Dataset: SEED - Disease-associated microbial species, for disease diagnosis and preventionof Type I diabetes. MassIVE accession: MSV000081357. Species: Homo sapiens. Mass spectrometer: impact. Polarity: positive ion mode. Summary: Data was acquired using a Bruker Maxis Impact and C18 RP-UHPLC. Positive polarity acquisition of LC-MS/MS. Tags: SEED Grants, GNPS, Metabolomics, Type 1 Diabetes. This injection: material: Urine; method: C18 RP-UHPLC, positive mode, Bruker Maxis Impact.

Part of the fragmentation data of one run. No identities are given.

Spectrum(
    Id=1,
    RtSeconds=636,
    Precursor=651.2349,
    x=np.array([158.9679, 226.9575, 337.1123, 338.1172, 339.1161, 609.7561, 628.7748, 629.1094, 629.4443, 629.7746]),
    rel_int=np.array([34, 42, 999, 225, 27, 30, 97, 85, 53, 35])
)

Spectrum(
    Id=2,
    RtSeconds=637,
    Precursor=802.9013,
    x=np.array([90.9793, 226.9553, 265.9671, 744.8666, 778.5377, 778.8631, 786.8012, 787.0455, 799.5713, 799.8986, 800.2079, 800.5687, 801.0674, 802.9055]),
    rel_int=np.array([30, 149, 36, 45, 28, 37, 39, 32, 61, 28, 26, 53, 32, 999])
)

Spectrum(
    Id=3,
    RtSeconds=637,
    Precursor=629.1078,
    x=np.array([158.9677, 226.9557, 317.1793, 318.1830, 563.3900, 609.4258, 609.7590, 610.0922, 610.4232, 625.5097, 626.5163, 627.4641, 627.5204, 629.1076]),
    rel_int=np.array([13, 22, 73, 18, 7, 84, 70, 47, 17, 24, 28, 18, 10, 999])
)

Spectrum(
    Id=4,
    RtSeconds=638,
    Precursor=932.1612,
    x=np.array([158.9681, 226.9569, 563.3890, 621.4299, 792.6079, 902.6421, 903.1428, 903.6484, 904.1447, 911.6525, 928.6190, 929.6490, 930.6564, 932.1647]),
    rel_int=np.array([10, 16, 8, 11, 10, 180, 137, 76, 11, 8, 11, 11, 123, 999])
)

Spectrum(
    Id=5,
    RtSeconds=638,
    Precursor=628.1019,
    x=np.array([158.9668, 216.9277, 218.9265, 226.9571, 317.1799, 318.1816, 447.3040, 505.3440, 609.4253, 609.7609, 610.0942, 625.5128, 626.5164, 628.1003]),
    rel_int=np.array([53, 86, 46, 151, 298, 55, 64, 58, 332, 244, 136, 347, 202, 999])
)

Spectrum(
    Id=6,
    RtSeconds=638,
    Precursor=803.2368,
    x=np.array([158.9680, 216.9266, 226.9553, 265.9690, 438.2947, 786.5433, 786.8003, 799.5596, 799.6320, 800.2236, 800.5726, 801.0823, 801.5546, 803.2382]),
    rel_int=np.array([41, 26, 133, 47, 23, 30, 32, 22, 21, 32, 35, 21, 56, 999])
)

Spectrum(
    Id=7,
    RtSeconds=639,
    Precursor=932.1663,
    x=np.array([226.9552, 233.1768, 389.2595, 505.3423, 563.3824, 679.4790, 902.6398, 903.1453, 903.6411, 930.6592, 932.1655]),
    rel_int=np.array([10, 8, 6, 9, 6, 9, 46, 35, 25, 95, 999])
)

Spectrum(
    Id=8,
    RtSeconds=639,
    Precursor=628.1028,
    x=np.array([158.9663, 216.9294, 226.9558, 315.1647, 317.1808, 447.3029, 505.3455, 609.4269, 609.7628, 610.0966, 621.4318, 625.5142, 626.5202, 628.1031]),
    rel_int=np.array([45, 48, 97, 48, 218, 65, 42, 58, 59, 49, 49, 187, 95, 999])
)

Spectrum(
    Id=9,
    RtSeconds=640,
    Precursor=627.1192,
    x=np.array([90.9786, 158.9672, 216.9273, 226.9564, 317.1792, 389.2616, 409.2730, 438.2973, 447.3016, 505.3430, 564.3978, 609.7638, 621.4335, 625.5125]),
    rel_int=np.array([109, 203, 265, 375, 768, 186, 125, 182, 193, 229, 145, 116, 147, 999])
)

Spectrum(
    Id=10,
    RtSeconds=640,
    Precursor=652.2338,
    x=np.array([337.1121, 338.1150, 339.1192, 628.1002, 628.4389, 628.7732, 629.1078, 629.4440, 629.7761, 630.1111]),
    rel_int=np.array([999, 191, 31, 41, 33, 307, 266, 153, 76, 30])
)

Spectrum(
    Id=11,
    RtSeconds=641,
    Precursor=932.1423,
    x=np.array([505.3281, 563.3711, 621.4162, 679.4583, 903.1226, 930.6353, 932.1427]),
    rel_int=np.array([6, 6, 6, 6, 6, 46, 999])
)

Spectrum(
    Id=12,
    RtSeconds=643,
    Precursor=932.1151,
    x=np.array([679.4380, 737.4802, 930.6093, 932.1172]),
    rel_int=np.array([6, 6, 34, 999])
)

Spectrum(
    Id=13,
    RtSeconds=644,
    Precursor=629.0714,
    x=np.array([317.1605, 629.0714]),
    rel_int=np.array([6, 999])
)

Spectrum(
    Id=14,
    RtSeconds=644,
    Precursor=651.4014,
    x=np.array([226.9428, 337.0924, 338.0961, 339.0964, 608.4001, 628.3996, 628.7366, 629.0710, 629.4055, 629.7406, 630.0799, 648.0852, 648.4186, 649.4252]),
    rel_int=np.array([28, 850, 172, 25, 28, 30, 846, 999, 640, 311, 95, 21, 33, 22])
)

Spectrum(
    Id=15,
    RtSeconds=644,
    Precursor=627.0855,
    x=np.array([216.9156, 226.9442, 317.1613, 380.2318, 389.2346, 409.2517, 438.2746, 447.2743, 467.2944, 467.7939, 505.3134, 563.3519, 621.3947, 625.4788]),
    rel_int=np.array([390, 430, 352, 335, 684, 438, 516, 650, 295, 286, 410, 445, 625, 999])
)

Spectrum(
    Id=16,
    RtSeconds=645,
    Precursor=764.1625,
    x=np.array([158.9592, 216.9146, 218.9088, 226.9423, 420.8656, 629.0702, 699.4664, 700.4620, 744.8152, 745.1521, 745.4842, 746.9725, 761.5189, 764.1625]),
    rel_int=np.array([27, 64, 30, 94, 22, 22, 58, 24, 74, 54, 31, 28, 39, 999])
)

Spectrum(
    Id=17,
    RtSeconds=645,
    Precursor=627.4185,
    x=np.array([226.9414, 317.1587, 380.2294, 389.2355, 409.2504, 438.2694, 447.2750, 467.2874, 496.3098, 505.3121, 563.3527, 621.3909, 622.3979, 625.4754]),
    rel_int=np.array([451, 452, 344, 786, 617, 460, 817, 520, 359, 888, 581, 719, 334, 999])
)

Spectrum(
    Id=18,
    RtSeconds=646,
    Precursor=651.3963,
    x=np.array([226.9424, 337.0909, 338.0949, 608.3953, 628.7353, 629.0690, 629.4035, 629.7370, 630.0729, 648.0800, 648.4183, 648.7521, 649.0872, 649.4277]),
    rel_int=np.array([33, 769, 180, 38, 830, 999, 625, 297, 89, 60, 67, 44, 31, 24])
)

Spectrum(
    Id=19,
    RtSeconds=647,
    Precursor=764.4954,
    x=np.array([158.9600, 216.9148, 226.9427, 438.2751, 467.2935, 628.7433, 703.4986, 744.8153, 745.1465, 745.4833, 761.4797, 761.5367, 762.5294, 764.4955]),
    rel_int=np.array([18, 19, 75, 13, 18, 16, 14, 19, 25, 21, 13, 19, 18, 999])
)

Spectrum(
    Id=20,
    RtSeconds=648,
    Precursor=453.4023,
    x=np.array([187.0286, 450.3946, 451.2065, 451.2458, 451.3136, 453.4021]),
    rel_int=np.array([30, 91, 30, 59, 30, 999])
)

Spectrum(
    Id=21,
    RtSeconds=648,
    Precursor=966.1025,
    x=np.array([226.9422, 931.4272, 931.6074, 931.9704, 932.1088, 932.6099, 933.1110, 933.6137, 934.1199]),
    rel_int=np.array([40, 22, 999, 21, 855, 500, 203, 85, 26])
)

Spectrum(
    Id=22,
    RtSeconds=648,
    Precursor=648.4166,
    x=np.array([226.9436, 337.0911, 338.0952, 628.7355, 629.0695, 629.4042, 629.7380, 630.0680, 645.4412, 645.4925, 648.4154]),
    rel_int=np.array([36, 847, 135, 999, 949, 484, 156, 56, 27, 25, 283])
)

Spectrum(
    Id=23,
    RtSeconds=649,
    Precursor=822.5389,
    x=np.array([226.9434, 380.2350, 409.2549, 438.2718, 467.2925, 467.8002, 496.3069, 525.3301, 554.3452, 583.8696, 795.5092, 819.5330, 820.0250, 822.5389]),
    rel_int=np.array([12, 7, 9, 12, 12, 8, 12, 8, 11, 7, 9, 11, 8, 999])
)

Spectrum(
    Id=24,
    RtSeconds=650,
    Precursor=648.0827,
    x=np.array([158.9583, 226.9446, 243.9324, 337.0928, 338.0951, 628.7384, 629.0721, 629.4050, 629.7395, 630.0687, 645.4420, 645.4758, 646.4785, 648.0840]),
    rel_int=np.array([21, 34, 18, 804, 138, 701, 739, 349, 119, 44, 25, 23, 19, 999])
)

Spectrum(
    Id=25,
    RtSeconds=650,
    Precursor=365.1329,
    x=np.array([90.9758, 105.0329, 158.9627, 226.9501, 243.0972, 363.2054, 365.1339]),
    rel_int=np.array([321, 43, 142, 74, 75, 23, 999])
)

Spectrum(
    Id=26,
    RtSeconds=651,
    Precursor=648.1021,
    x=np.array([226.9495, 337.1021, 338.1058, 628.7551, 629.0898, 629.4240, 629.7564, 630.1013, 645.4700, 648.1022]),
    rel_int=np.array([15, 599, 84, 386, 411, 194, 69, 13, 18, 999])
)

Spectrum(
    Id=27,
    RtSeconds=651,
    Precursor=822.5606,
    x=np.array([226.9499, 409.2625, 438.2830, 496.3190, 525.3481, 554.3674, 583.3903, 641.4282, 737.4904, 803.2124, 805.5428, 819.5477, 820.5607, 822.5618]),
    rel_int=np.array([17, 13, 14, 10, 14, 10, 8, 6, 7, 7, 7, 8, 7, 999])
)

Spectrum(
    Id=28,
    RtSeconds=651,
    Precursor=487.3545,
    x=np.array([80.9470, 90.9760, 100.1126, 158.9632, 216.9195, 217.0785, 226.9501, 485.3358, 487.3546]),
    rel_int=np.array([23, 57, 24, 110, 60, 34, 92, 51, 999])
)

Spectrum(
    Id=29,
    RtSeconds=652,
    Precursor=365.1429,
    x=np.array([90.9785, 105.0347, 158.9677, 161.0190, 163.0814, 226.9554, 243.1026, 244.1025, 363.2212, 365.1429]),
    rel_int=np.array([335, 36, 260, 16, 24, 110, 84, 16, 30, 999])
)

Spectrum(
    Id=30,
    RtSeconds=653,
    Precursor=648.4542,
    x=np.array([226.9534, 337.1107, 338.1144, 447.2922, 505.3408, 628.7722, 629.1053, 629.4410, 629.7751, 630.1141, 648.4539]),
    rel_int=np.array([9, 333, 42, 7, 7, 146, 130, 67, 26, 8, 999])
)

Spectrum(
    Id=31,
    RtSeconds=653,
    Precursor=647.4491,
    x=np.array([226.9530, 337.0584, 337.1110, 338.1146, 389.2570, 505.3444, 628.7722, 629.0500, 629.1066, 629.4414, 629.7775, 644.4637, 645.4991, 647.4468]),
    rel_int=np.array([41, 36, 999, 89, 32, 34, 458, 23, 458, 247, 47, 21, 34, 690])
)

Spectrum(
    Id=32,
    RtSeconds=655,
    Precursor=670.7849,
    x=np.array([158.9676, 226.9555, 265.9691, 647.4493, 647.7815, 648.1201, 648.3512, 648.4554, 648.6678, 648.7879, 649.1211, 649.4559, 651.7076, 667.4730]),
    rel_int=np.array([40, 103, 49, 81, 71, 842, 28, 999, 24, 679, 368, 120, 27, 24])
)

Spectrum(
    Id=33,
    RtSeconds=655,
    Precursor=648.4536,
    x=np.array([337.1106, 338.1125, 621.4217, 628.7712, 629.1033, 629.4363, 648.4535]),
    rel_int=np.array([126, 17, 5, 18, 17, 8, 999])
)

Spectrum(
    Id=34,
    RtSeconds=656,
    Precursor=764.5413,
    x=np.array([158.9671, 216.9249, 218.9245, 226.9566, 409.2742, 496.3336, 701.5165, 745.2021, 746.7644, 747.0159, 761.5679, 762.5276, 762.5616, 764.5392]),
    rel_int=np.array([9, 8, 9, 46, 11, 9, 12, 8, 11, 7, 8, 8, 8, 999])
)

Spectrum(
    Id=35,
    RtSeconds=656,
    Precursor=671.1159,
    x=np.array([226.9556, 265.9666, 647.4457, 647.7835, 648.1202, 648.4533, 648.7225, 648.7867, 649.1240, 649.4551, 649.7935]),
    rel_int=np.array([46, 42, 53, 51, 939, 999, 30, 647, 307, 127, 29])
)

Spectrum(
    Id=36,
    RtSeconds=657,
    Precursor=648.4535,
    x=np.array([337.1113, 338.1137, 621.4308, 648.4538]),
    rel_int=np.array([73, 10, 5, 999])
)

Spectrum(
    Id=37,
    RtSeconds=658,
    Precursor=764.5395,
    x=np.array([158.9677, 216.9286, 226.9565, 409.2705, 438.2930, 467.3188, 496.3373, 525.3633, 648.1177, 648.4472, 746.5234, 746.7628, 761.5544, 764.5399]),
    rel_int=np.array([12, 8, 42, 6, 14, 9, 7, 8, 10, 6, 7, 11, 6, 999])
)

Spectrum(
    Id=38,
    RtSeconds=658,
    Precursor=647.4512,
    x=np.array([337.1113, 338.1150, 389.2563, 409.2744, 438.2970, 447.2997, 467.3132, 467.8217, 496.3351, 505.3426, 563.3882, 621.4237, 629.1052, 647.4487]),
    rel_int=np.array([999, 115, 91, 70, 90, 101, 56, 51, 64, 76, 74, 79, 58, 821])
)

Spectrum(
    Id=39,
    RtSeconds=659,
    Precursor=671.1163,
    x=np.array([226.9560, 647.4484, 647.7770, 648.1192, 648.4533, 648.7883, 649.1227, 649.4584, 649.7909]),
    rel_int=np.array([24, 23, 28, 947, 999, 685, 330, 119, 37])
)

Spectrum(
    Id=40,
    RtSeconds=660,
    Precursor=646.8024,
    x=np.array([117.0935, 313.2041, 337.1104, 338.1130, 389.2575, 409.2749, 438.2995, 447.3033, 467.3173, 496.3358, 505.3413, 563.3857, 621.4320]),
    rel_int=np.array([70, 66, 999, 125, 105, 101, 144, 153, 119, 101, 167, 96, 191])
)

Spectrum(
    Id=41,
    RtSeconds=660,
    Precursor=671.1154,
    x=np.array([226.9554, 647.7878, 648.1183, 648.4532, 648.7883, 649.1229, 649.4565, 649.7889, 667.7988]),
    rel_int=np.array([29, 28, 917, 999, 712, 359, 123, 36, 24])
)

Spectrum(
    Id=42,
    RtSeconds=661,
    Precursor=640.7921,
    x=np.array([351.2347, 380.2552, 389.2574, 409.2739, 438.2965, 438.7991, 447.3017, 467.3177, 496.3399, 525.3607, 638.1013, 638.4441, 638.7708, 639.1069]),
    rel_int=np.array([375, 518, 461, 579, 631, 450, 499, 710, 540, 441, 676, 999, 704, 397])
)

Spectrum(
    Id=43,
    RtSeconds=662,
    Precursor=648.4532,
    x=np.array([337.1107, 648.4534]),
    rel_int=np.array([34, 999])
)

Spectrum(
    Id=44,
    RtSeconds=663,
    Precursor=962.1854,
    x=np.array([960.6813, 962.1852]),
    rel_int=np.array([999, 210])
)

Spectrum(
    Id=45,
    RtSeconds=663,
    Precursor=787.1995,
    x=np.array([158.9667, 226.9538, 243.9423, 648.1232, 764.2038, 764.5394, 764.8748, 765.2081, 765.5406, 765.8817, 783.5497, 783.8853, 785.5638, 785.6279]),
    rel_int=np.array([43, 194, 46, 50, 770, 999, 667, 290, 170, 93, 200, 112, 232, 179])
)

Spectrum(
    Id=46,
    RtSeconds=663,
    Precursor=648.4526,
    x=np.array([337.1109, 648.4523]),
    rel_int=np.array([27, 999])
)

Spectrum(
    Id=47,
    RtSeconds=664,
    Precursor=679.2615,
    x=np.array([158.9683, 226.9563, 337.1095, 338.1144, 365.1427, 366.1452, 367.1481, 648.1161, 648.4576, 648.7865, 649.1254, 657.7816, 677.4894]),
    rel_int=np.array([26, 61, 467, 136, 999, 209, 27, 73, 105, 57, 33, 22, 37])
)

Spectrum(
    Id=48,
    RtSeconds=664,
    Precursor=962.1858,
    x=np.array([960.6808, 962.1874]),
    rel_int=np.array([999, 212])
)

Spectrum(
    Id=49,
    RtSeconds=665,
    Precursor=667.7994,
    x=np.array([226.9546, 311.2995, 648.0319, 648.1191, 648.4526, 648.7869, 649.1208, 649.4553, 664.4781, 667.8008]),
    rel_int=np.array([38, 34, 22, 999, 951, 481, 204, 51, 25, 205])
)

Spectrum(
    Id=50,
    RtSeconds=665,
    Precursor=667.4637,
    x=np.array([158.9661, 226.9553, 311.3011, 648.1186, 648.4539, 648.7864, 649.1218, 649.4542, 664.4795, 667.4659]),
    rel_int=np.array([21, 50, 45, 999, 933, 558, 193, 66, 51, 451])
)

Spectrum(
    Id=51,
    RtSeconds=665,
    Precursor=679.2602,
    x=np.array([226.9554, 337.1101, 338.1148, 365.1420, 366.1451, 367.1503, 648.1192, 648.4516, 648.7891, 649.1172, 677.4898]),
    rel_int=np.array([41, 432, 74, 999, 238, 28, 71, 62, 43, 24, 24])
)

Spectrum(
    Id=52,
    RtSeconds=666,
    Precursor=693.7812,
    x=np.array([216.9263, 226.9555, 648.1202, 648.4521, 648.7876, 649.1196, 649.4577, 667.4676, 667.8008, 668.1372, 668.4704, 691.4741, 691.8073, 692.1420]),
    rel_int=np.array([234, 571, 990, 964, 712, 273, 137, 282, 421, 264, 134, 994, 999, 658])
)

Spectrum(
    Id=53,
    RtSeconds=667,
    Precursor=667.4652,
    x=np.array([158.9669, 226.9563, 311.3019, 648.1187, 648.4528, 648.7885, 649.1224, 649.4545, 649.7849, 664.4814, 665.4823, 667.4662]),
    rel_int=np.array([21, 50, 35, 841, 845, 482, 190, 52, 22, 43, 26, 999])
)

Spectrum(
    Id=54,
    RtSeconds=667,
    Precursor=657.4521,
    x=np.array([317.1799, 318.1839, 380.2566, 389.2579, 438.2982, 447.3013, 496.3365, 505.3448, 563.3825, 621.4353, 622.4281, 654.5461, 655.5065, 657.4509]),
    rel_int=np.array([449, 129, 118, 124, 99, 137, 107, 99, 175, 141, 76, 257, 103, 999])
)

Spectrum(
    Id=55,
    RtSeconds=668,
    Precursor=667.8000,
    x=np.array([158.9672, 226.9563, 311.3019, 648.1182, 648.4537, 648.7863, 649.1226, 649.4572, 651.7003, 664.4816, 665.4778, 665.9616, 666.2152, 667.8003]),
    rel_int=np.array([17, 20, 25, 310, 322, 167, 75, 21, 7, 16, 17, 16, 23, 999])
)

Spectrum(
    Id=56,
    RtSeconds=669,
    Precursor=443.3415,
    x=np.array([129.9895, 158.9695, 179.0724, 259.0352, 315.1031, 337.1126, 389.1757, 440.4262, 441.3272, 443.3415]),
    rel_int=np.array([19, 18, 49, 37, 52, 16, 59, 14, 43, 999])
)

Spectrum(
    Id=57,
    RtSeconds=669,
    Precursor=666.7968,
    x=np.array([158.9656, 226.9561, 311.3008, 380.2470, 438.2976, 496.3392, 648.1181, 648.4542, 648.7856, 649.1209, 649.4553, 663.4768, 664.4799, 666.7919]),
    rel_int=np.array([32, 120, 60, 29, 48, 37, 999, 777, 439, 121, 39, 218, 128, 781])
)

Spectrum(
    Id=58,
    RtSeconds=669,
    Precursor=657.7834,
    x=np.array([226.9521, 317.1803, 389.2538, 409.2676, 438.2897, 447.3002, 467.3227, 496.3412, 505.3430, 563.3896, 621.4191, 654.5410, 655.5412, 657.7855]),
    rel_int=np.array([77, 328, 75, 70, 91, 109, 87, 83, 69, 94, 64, 130, 106, 999])
)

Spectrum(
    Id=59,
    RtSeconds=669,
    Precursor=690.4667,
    x=np.array([216.9259, 226.9545, 648.1200, 648.4547, 648.7915, 666.7903, 667.1300, 667.4667, 667.7991, 668.1350, 668.4676, 668.8038, 688.2310, 688.4800]),
    rel_int=np.array([104, 162, 199, 210, 79, 163, 166, 999, 828, 559, 339, 150, 112, 94])
)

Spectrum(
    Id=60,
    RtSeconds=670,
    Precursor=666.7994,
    x=np.array([158.9695, 226.9557, 311.2989, 380.2483, 496.3348, 525.3632, 563.3821, 648.1171, 648.4525, 648.7863, 649.1204, 663.4764, 664.4760, 666.7942]),
    rel_int=np.array([35, 93, 72, 35, 45, 36, 34, 645, 515, 245, 91, 235, 114, 999])
)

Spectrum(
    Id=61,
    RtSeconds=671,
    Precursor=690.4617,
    x=np.array([216.9270, 226.9566, 648.1168, 648.4490, 648.7908, 666.7949, 667.1237, 667.4663, 667.7996, 668.1339, 668.4662, 668.8039, 688.2299, 688.4855]),
    rel_int=np.array([48, 103, 76, 77, 49, 117, 114, 885, 999, 567, 228, 129, 67, 51])
)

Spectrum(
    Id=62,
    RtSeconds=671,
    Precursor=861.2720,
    x=np.array([226.9557, 265.9666, 352.9019, 822.2550, 822.5775, 822.9102, 823.5798, 841.2663, 841.5895, 841.9341, 842.2713, 858.6064, 859.5939, 861.2767]),
    rel_int=np.array([68, 23, 22, 44, 29, 33, 22, 32, 26, 22, 41, 21, 24, 999])
)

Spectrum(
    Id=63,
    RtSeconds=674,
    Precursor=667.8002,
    x=np.array([648.1172, 648.4528, 667.7997]),
    rel_int=np.array([11, 9, 999])
)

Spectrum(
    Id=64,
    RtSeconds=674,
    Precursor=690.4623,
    x=np.array([226.9570, 666.7859, 667.1297, 667.4651, 667.8003, 668.1353, 668.4714, 668.8064, 669.1434, 687.9747, 688.2244, 688.4790]),
    rel_int=np.array([39, 27, 44, 908, 999, 717, 271, 106, 35, 24, 24, 23])
)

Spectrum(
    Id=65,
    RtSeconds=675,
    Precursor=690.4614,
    x=np.array([226.9548, 666.7927, 667.1280, 667.4655, 667.7990, 668.1340, 668.4691, 668.8016, 669.1382]),
    rel_int=np.array([29, 25, 31, 970, 999, 704, 311, 128, 36])
)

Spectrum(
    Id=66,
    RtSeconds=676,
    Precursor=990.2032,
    x=np.array([87.0454, 175.1336, 226.9559, 362.9373, 430.9182, 447.9023, 515.8958, 563.3813, 737.5156, 961.1806, 990.2018]),
    rel_int=np.array([7, 7, 18, 8, 9, 8, 6, 6, 9, 8, 999])
)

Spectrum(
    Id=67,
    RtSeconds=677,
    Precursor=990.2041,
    x=np.array([226.9541, 447.3025, 447.9119, 505.3375, 988.6882, 990.2018]),
    rel_int=np.array([14, 6, 9, 7, 13, 999])
)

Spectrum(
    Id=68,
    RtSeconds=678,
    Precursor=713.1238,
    x=np.array([401.2354, 667.4633, 667.7980, 668.1328, 668.4646, 668.8004, 687.1405, 710.1482, 710.4846, 710.7532, 710.8176, 711.1553, 711.4938, 711.5824]),
    rel_int=np.array([55, 999, 917, 638, 224, 58, 41, 45, 41, 63, 254, 354, 278, 60])
)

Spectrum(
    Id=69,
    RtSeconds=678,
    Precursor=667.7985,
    x=np.array([666.7941, 667.1271, 667.4639, 667.6200, 667.7985, 668.1330]),
    rel_int=np.array([9, 10, 925, 6, 999, 697])
)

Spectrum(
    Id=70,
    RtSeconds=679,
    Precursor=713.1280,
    x=np.array([667.4637, 667.7988, 668.1307, 668.4659, 668.8021, 686.4793, 686.8148, 687.1454, 687.4727, 710.4792, 710.8174, 711.1548, 711.4874, 711.5811]),
    rel_int=np.array([999, 999, 631, 316, 95, 42, 45, 54, 45, 62, 269, 429, 377, 95])
)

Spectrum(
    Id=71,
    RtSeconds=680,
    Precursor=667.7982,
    x=np.array([666.7943, 667.1249, 667.2432, 667.4635, 667.6516, 667.7982, 668.1325]),
    rel_int=np.array([5, 6, 5, 912, 7, 999, 680])
)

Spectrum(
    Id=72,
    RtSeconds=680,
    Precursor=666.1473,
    x=np.array([380.2551, 389.2556, 409.2728, 438.2930, 447.2998, 467.3194, 495.2717, 496.3371, 505.3430, 551.3403, 563.3831, 621.4268, 663.4724, 664.4752]),
    rel_int=np.array([178, 279, 264, 325, 308, 217, 297, 183, 273, 214, 237, 272, 999, 324])
)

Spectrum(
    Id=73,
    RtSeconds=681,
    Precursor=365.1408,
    x=np.array([90.9777, 105.0316, 158.9668, 161.0218, 226.9561, 243.1024, 244.1051, 365.1410]),
    rel_int=np.array([650, 27, 388, 26, 130, 48, 25, 999])
)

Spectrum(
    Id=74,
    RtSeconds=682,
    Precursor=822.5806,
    x=np.array([186.1279, 226.9544, 265.9677, 389.2570, 438.2900, 496.3301, 554.8818, 667.7961, 685.4436, 686.4470, 764.5266, 805.0561, 805.5541, 822.5791]),
    rel_int=np.array([7, 24, 9, 7, 8, 8, 7, 7, 65, 29, 7, 9, 8, 999])
)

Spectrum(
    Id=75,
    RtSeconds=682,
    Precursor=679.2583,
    x=np.array([331.2149, 337.1096, 338.1130, 365.1411, 366.1460, 389.2563, 447.2982, 505.3408, 551.3354, 563.3840, 621.4272, 676.7966, 677.1304, 677.4648]),
    rel_int=np.array([98, 343, 129, 999, 250, 148, 122, 155, 88, 108, 116, 468, 454, 353])
)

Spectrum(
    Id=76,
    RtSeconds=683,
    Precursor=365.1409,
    x=np.array([90.9780, 158.9658, 161.0192, 226.9539, 243.1027, 363.2175, 365.1400]),
    rel_int=np.array([711, 467, 41, 173, 66, 25, 999])
)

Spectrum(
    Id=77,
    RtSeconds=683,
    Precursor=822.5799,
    x=np.array([226.9536, 265.9680, 409.2742, 554.3702, 667.8043, 685.4431, 686.4480, 795.1376, 805.0602, 805.3034, 805.5583, 819.5599, 820.5523, 822.5792]),
    rel_int=np.array([34, 16, 7, 7, 16, 51, 19, 8, 8, 14, 7, 9, 9, 999])
)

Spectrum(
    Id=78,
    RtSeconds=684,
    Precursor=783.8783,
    x=np.array([124.0772, 226.9545, 265.9679, 445.2368, 667.4631, 667.7962, 668.1312, 764.2020, 764.5361, 764.8727, 765.2086, 768.7889, 781.5325, 783.8841]),
    rel_int=np.array([20, 93, 25, 22, 34, 27, 24, 78, 104, 57, 32, 23, 24, 999])
)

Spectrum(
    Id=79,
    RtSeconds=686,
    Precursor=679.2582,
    x=np.array([226.9542, 337.1085, 338.1143, 365.1397, 366.1432, 367.1471, 389.2598, 409.2747, 447.2987, 505.3369, 621.4241, 676.7968, 677.1292, 677.4650]),
    rel_int=np.array([66, 449, 62, 999, 248, 48, 54, 47, 56, 56, 51, 413, 454, 374])
)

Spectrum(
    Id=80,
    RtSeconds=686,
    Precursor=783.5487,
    x=np.array([158.9641, 226.9546, 265.9688, 409.2732, 667.7997, 764.2039, 764.5311, 764.8695, 765.2130, 780.2083, 780.5490, 781.5333, 781.6238, 783.5475]),
    rel_int=np.array([21, 98, 35, 24, 26, 75, 63, 40, 23, 22, 25, 19, 21, 999])
)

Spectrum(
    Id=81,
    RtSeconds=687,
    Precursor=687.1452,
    x=np.array([667.4640, 667.7979, 668.1321, 668.4658, 668.7997, 685.4445, 687.1453]),
    rel_int=np.array([526, 483, 255, 112, 38, 198, 999])
)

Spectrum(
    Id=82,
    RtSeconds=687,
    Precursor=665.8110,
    x=np.array([158.9675, 226.9550, 311.3010, 389.2566, 409.2710, 438.2904, 447.3026, 505.3373, 563.3823, 621.4235, 662.3951, 662.4604, 662.7944, 663.4705]),
    rel_int=np.array([145, 399, 331, 118, 143, 185, 149, 110, 135, 185, 106, 180, 181, 999])
)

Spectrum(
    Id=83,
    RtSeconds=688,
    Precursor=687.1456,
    x=np.array([226.9535, 667.4630, 667.7974, 668.1323, 668.4659, 668.8005, 669.1332, 685.4440, 687.1452]),
    rel_int=np.array([9, 224, 195, 109, 42, 12, 6, 66, 999])
)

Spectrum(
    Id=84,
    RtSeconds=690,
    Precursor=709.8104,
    x=np.array([226.9533, 365.1406, 366.1437, 667.4655, 667.7978, 686.1371, 686.4734, 686.8105, 687.1443, 687.4796, 687.8142, 688.1480, 688.4803, 707.4993]),
    rel_int=np.array([34, 346, 68, 54, 47, 79, 58, 883, 999, 694, 370, 144, 48, 131])
)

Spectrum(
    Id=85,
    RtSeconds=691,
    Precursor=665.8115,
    x=np.array([90.9764, 158.9646, 226.9538, 256.9652, 265.9643, 311.2979, 331.2130, 365.1407, 563.3849, 651.7006, 662.1162, 662.4543, 662.7846, 663.4715]),
    rel_int=np.array([64, 193, 392, 102, 119, 239, 59, 61, 66, 71, 60, 172, 110, 999])
)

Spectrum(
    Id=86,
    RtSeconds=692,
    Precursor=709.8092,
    x=np.array([365.1398, 366.1443, 686.1400, 686.4708, 686.8103, 687.1443, 687.4803, 687.8135, 688.1474, 688.4766, 707.4980]),
    rel_int=np.array([219, 48, 30, 25, 924, 999, 610, 313, 119, 45, 76])
)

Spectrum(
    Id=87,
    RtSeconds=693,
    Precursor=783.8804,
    x=np.array([226.9526, 243.9480, 362.9277, 409.2758, 438.3016, 445.2411, 686.8101, 687.4755, 764.5319, 768.9225, 780.5304, 780.9116, 782.1760, 783.8824]),
    rel_int=np.array([43, 15, 7, 14, 7, 8, 12, 11, 15, 9, 8, 7, 8, 999])
)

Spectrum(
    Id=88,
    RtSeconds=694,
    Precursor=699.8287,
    x=np.array([117.0914, 158.9661, 226.9544, 362.9293, 389.2591, 409.2744, 447.2970, 467.3140, 505.3375, 563.3829, 621.4236, 679.4648, 680.4692, 696.4710]),
    rel_int=np.array([83, 224, 999, 154, 80, 74, 130, 75, 78, 78, 117, 116, 69, 97])
)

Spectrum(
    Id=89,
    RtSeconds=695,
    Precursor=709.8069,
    x=np.array([365.1399, 366.1434, 686.4709, 686.8105, 687.1453, 687.4796, 687.8138, 688.1476, 688.4810, 707.4996]),
    rel_int=np.array([123, 30, 23, 905, 999, 710, 322, 135, 37, 56])
)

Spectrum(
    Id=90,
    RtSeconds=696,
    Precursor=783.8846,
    x=np.array([90.9779, 158.9655, 226.9528, 243.9469, 265.9665, 438.2921, 467.3152, 525.3505, 686.8120, 687.1423, 687.4813, 746.7596, 768.0351, 783.8840]),
    rel_int=np.array([8, 9, 50, 8, 14, 8, 10, 8, 18, 7, 8, 9, 8, 999])
)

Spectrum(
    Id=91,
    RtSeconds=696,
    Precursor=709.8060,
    x=np.array([365.1403, 366.1438, 686.8099, 687.1445, 687.4788, 687.8121, 688.1475, 688.4795, 706.1540, 706.4907, 707.5018]),
    rel_int=np.array([118, 25, 911, 999, 647, 339, 146, 47, 27, 29, 45])
)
